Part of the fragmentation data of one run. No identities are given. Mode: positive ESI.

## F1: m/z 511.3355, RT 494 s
103.0739:0.066
132.9867:0.056
256.2609:0.167
283.2603:0.108
453.3149:0.055
511.3353:1.000

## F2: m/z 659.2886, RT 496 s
657.4288:0.045
659.2878:1.000

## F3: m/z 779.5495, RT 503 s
103.0756:0.007
143.1042:0.010
227.2028:0.015
309.2771:0.048
777.5105:0.006
779.5503:1.000

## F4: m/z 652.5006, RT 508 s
89.0596:0.032
133.0869:0.027
309.2797:1.000
310.2816:0.244
311.2848:0.044
648.4826:0.027
649.4230:0.022
649.4779:0.239
650.4855:0.077

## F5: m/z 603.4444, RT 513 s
143.1055:0.045
309.2777:0.079
601.4281:0.036
603.4456:1.000

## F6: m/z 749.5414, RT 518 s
227.2006:0.037
299.1502:0.020
749.5377:1.000

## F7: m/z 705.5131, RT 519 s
140.0683:0.010
225.1836:0.016
227.1958:0.013
393.3083:0.008
703.4636:0.009
705.5122:1.000

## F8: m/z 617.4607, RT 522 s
125.9921:0.033
274.9324:0.026
287.9479:0.037
289.9426:0.041
311.9479:0.027
329.9617:0.027
331.9540:0.081
333.9496:0.024
351.9572:0.075
353.9525:0.031
373.9635:0.039
391.9752:0.031
393.9701:0.162
413.9778:0.080
415.9734:0.112
455.9867:0.160
457.9811:0.044
475.9963:0.168
477.9885:0.240
540.0054:0.689
558.0165:0.211
617.4598:1.000

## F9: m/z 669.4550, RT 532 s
667.4258:0.012
669.4545:1.000

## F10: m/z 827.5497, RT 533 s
140.0702:0.021
184.8832:0.013
215.1282:0.013
827.5491:1.000

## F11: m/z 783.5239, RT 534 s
781.5067:0.010
783.5226:1.000

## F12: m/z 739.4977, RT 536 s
140.0675:0.008
309.2802:0.006
737.4905:0.005
739.4971:1.000

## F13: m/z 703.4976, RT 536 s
184.8882:0.043
701.4893:0.034
703.4969:1.000

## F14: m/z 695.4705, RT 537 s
693.4534:0.021
695.4706:1.000

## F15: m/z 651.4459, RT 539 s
140.0683:0.005
370.2022:0.006
649.4213:0.014
651.4453:1.000

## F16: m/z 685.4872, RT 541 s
284.8175:0.034
683.4714:1.000
685.4814:0.356

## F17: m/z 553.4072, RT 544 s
184.8874:0.049
285.0024:0.059
356.0695:0.044
550.6291:0.445
551.3931:0.207
551.6329:0.250
553.4074:1.000

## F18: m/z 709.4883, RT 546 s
184.8882:0.019
227.2003:0.020
284.8124:0.039
707.5081:0.021
709.4860:1.000

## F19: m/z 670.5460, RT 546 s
103.0746:0.378
284.8131:0.319
667.4704:1.000
670.5480:0.342

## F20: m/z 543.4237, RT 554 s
256.2606:0.096
257.2695:0.027
283.2672:0.051
284.2919:0.033
284.8190:0.026
311.2983:0.091
540.5351:0.102
541.4117:0.023
541.5347:0.030
543.4235:1.000

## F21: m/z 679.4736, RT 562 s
107.9669:0.040
117.0701:0.045
140.0671:0.046
284.8148:0.054
342.7631:0.040
495.2678:0.038
676.4609:0.044
677.4590:0.154
679.4750:1.000

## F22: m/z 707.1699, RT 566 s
167.0559:0.009
223.0668:0.025
224.0647:0.016
225.0579:0.019
266.9983:0.013
287.0152:0.011
299.0621:0.026
300.0638:0.021
342.0228:0.010
355.0712:0.037
356.0667:0.023
357.0663:0.066
358.0673:0.013
359.0281:0.013
359.0634:0.015
360.0262:0.010
371.0991:0.014
372.1034:0.016
431.0896:0.021
432.0952:0.011
447.1214:0.010
707.1696:1.000

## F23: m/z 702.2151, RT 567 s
149.0454:0.097
207.0320:0.116
223.0640:0.512
224.0639:0.115
225.0441:0.218
266.9970:0.172
281.0505:0.217
285.0111:0.307
297.0820:0.151
299.0644:0.345
300.0617:0.212
341.0163:0.271
355.0695:1.000
356.0674:0.404
357.0683:0.156
359.0270:0.343
360.0304:0.138
371.0990:0.328
372.1021:0.148
429.0870:0.220
430.0875:0.177
431.0868:0.101

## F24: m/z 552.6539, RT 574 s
184.8871:0.059
190.9020:0.062
281.2961:0.093
282.2791:0.166
282.8236:0.055
284.8105:0.087
296.2578:0.053
313.2834:0.049
549.4252:0.062
550.4052:0.052
550.6287:1.000

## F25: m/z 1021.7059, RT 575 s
190.9034:0.050
547.6387:0.061
1021.6998:1.000

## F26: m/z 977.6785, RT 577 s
227.1996:0.026
228.2038:0.012
284.8195:0.010
546.6259:0.008
977.6769:1.000

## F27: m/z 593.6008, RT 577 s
284.8109:0.041
309.3260:0.176
310.3112:1.000
311.3146:0.304
312.3177:0.109
327.3361:0.314
328.3419:0.052
338.3403:0.105
355.0681:0.058
593.5984:0.097

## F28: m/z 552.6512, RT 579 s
184.8874:0.091
282.2774:0.139
295.2701:0.051
296.2575:0.064
313.2877:0.045
550.6288:1.000

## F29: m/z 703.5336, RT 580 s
80.9486:0.038
223.0606:0.041
284.8132:0.063
287.0001:0.056
355.0688:0.050
361.2357:0.045
437.1900:0.036
703.5325:1.000

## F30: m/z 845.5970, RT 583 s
227.2005:0.016
228.2044:0.010
845.5976:1.000

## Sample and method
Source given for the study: Marine Sediment
MS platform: impact
Study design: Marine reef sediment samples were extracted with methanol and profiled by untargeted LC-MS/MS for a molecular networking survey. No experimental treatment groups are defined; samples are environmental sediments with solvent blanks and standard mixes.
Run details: material: marine reef sediment; method: C18 RP-UHPLC, positive mode, Bruker maXis Impact; extract: 50% methanol
Dataset: SEED Sediment Samples Dec 2018
